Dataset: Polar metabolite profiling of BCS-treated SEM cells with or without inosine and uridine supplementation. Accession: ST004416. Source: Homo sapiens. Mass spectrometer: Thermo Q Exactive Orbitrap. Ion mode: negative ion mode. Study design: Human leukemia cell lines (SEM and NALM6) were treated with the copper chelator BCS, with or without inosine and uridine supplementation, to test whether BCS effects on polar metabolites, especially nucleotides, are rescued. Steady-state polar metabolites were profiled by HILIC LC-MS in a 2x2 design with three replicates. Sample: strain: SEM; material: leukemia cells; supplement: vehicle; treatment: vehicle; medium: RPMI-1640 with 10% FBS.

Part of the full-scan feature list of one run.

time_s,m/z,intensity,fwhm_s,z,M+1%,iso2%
387,522.077,2.8e5,13,-,-,-
387,719.037,2.7e5,13,-,-,-
387,159.031,2.7e5,36,-,-,-
387,351.978,2.1e5,17,-,-,-
387,251.077,1.9e5,36,-,-,-
387,573.091,1.8e5,8,-,-,-
387,493.064,1.7e5,23,-,-,-
387,257.967,1.7e5,19,-,-,-
387,213.041,1.7e5,23,-,-,-
387,231.990,1.7e5,25,-,-,-
387,139.005,1.5e5,22,-,-,-
387,107.024,1.4e5,12,-,-,-
387,592.121,1.3e5,16,-,-,-
387,319.067,1.3e5,16,-,-,-
387,185.969,1.1e5,15,-,-,-
387,439.073,1.0e5,14,-,-,-
387,156.031,8.5e4,18,-,-,-
387,601.125,8.1e4,10,-,-,-
387,365.073,7.8e4,7,-,-,-
388,88.004,1.7e6,12,-,-,-
388,243.051,1.3e6,24,1,17,-
388,141.021,9.0e5,15,-,-,-
388,320.043,8.8e5,20,-,-,-
388,113.026,7.3e5,16,-,-,-
388,162.042,5.6e5,36,-,-,-
388,515.088,4.5e5,16,-,-,-
388,531.116,4.0e5,18,1,39,-
388,297.046,3.0e5,17,-,-,-
388,193.036,2.4e5,21,-,-,-
388,307.037,2.1e5,16,-,-,-
388,475.071,2.0e5,21,-,-,-
388,260.054,1.9e5,17,-,-,-
388,241.036,1.7e5,21,-,-,-
388,126.906,1.3e5,17,-,-,-
388,433.063,1.3e5,17,-,-,-
388,322.003,1.1e5,20,-,-,-
389,215.020,1.4e6,16,1,9,-
389,575.106,6.6e5,16,-,-,-
389,153.021,6.5e5,22,-,-,-
389,323.043,4.1e5,22,-,-,-
389,398.058,3.3e5,25,-,-,-
389,421.054,3.2e5,17,-,-,-
389,261.076,2.6e5,20,-,-,-
389,225.041,2.3e5,30,-,-,-
389,214.036,1.8e5,12,-,-,-
389,343.065,1.2e5,24,-,-,-
389,182.996,1.0e5,24,-,-,-
389,108.005,8.6e4,14,-,-,-
391,183.031,4.5e5,23,-,-,-
391,293.176,3.9e5,64,-,-,-
391,173.046,1.4e5,35,-,-,-
391,134.047,1.4e5,19,-,-,-
391,530.119,1.1e5,15,-,-,-
392,410.046,3.9e5,21,-,-,-
392,504.067,3.8e5,15,-,-,-
392,295.885,3.3e5,42,-,-,-
392,475.088,2.7e5,21,-,-,-
392,191.057,2.5e5,15,-,-,-
392,232.974,1.9e5,28,-,-,-
392,574.110,1.8e5,14,-,-,-
392,305.040,1.7e5,9,-,-,-
392,115.078,1.7e5,39,-,-,-
392,367.006,1.7e5,37,-,-,-
392,131.019,1.5e5,6,-,-,-
392,199.171,1.5e5,41,-,-,-
392,153.994,1.5e5,19,-,-,-
392,152.982,1.4e5,25,-,-,-
392,487.053,1.2e5,13,-,-,-
392,420.058,1.2e5,8,-,-,-
392,233.067,1.1e5,17,-,-,-
392,459.059,1.1e5,28,-,-,-
392,474.086,8.1e4,12,-,-,-
393,505.064,1.4e6,17,1,22,-
393,407.047,6.2e5,21,-,-,-
393,479.085,5.4e5,23,-,-,-
393,419.065,3.3e5,20,-,-,-
393,394.760,2.3e5,21,-,-,-
393,441.052,1.6e5,17,-,-,-
393,478.088,1.6e5,23,-,-,-
393,425.003,1.5e5,25,-,-,-
393,233.982,1.4e5,10,-,-,-
393,213.992,1.2e5,16,-,-,-
393,251.041,1.0e5,7,-,-,-
394,131.036,1.2e6,14,-,-,-
394,88.004,1.2e6,7,-,-,-
394,408.047,7.5e5,23,-,-,-
394,520.075,2.6e5,10,-,-,-
394,576.110,2.0e5,14,-,-,-
394,571.076,1.7e5,14,-,-,-
394,537.090,1.3e5,14,-,-,-
394,223.025,1.3e5,18,-,-,-
395,403.555,2.0e5,14,-,-,-
395,164.990,1.2e5,19,-,-,-
395,244.046,1.0e5,7,-,-,-
395,171.104,9.6e4,8,-,-,-
395,176.029,8.8e4,10,-,-,-
396,87.009,1.7e6,16,-,-,-
396,382.063,2.9e5,19,-,-,-
396,440.085,2.7e5,22,-,-,-
396,86.025,1.5e5,25,-,-,-
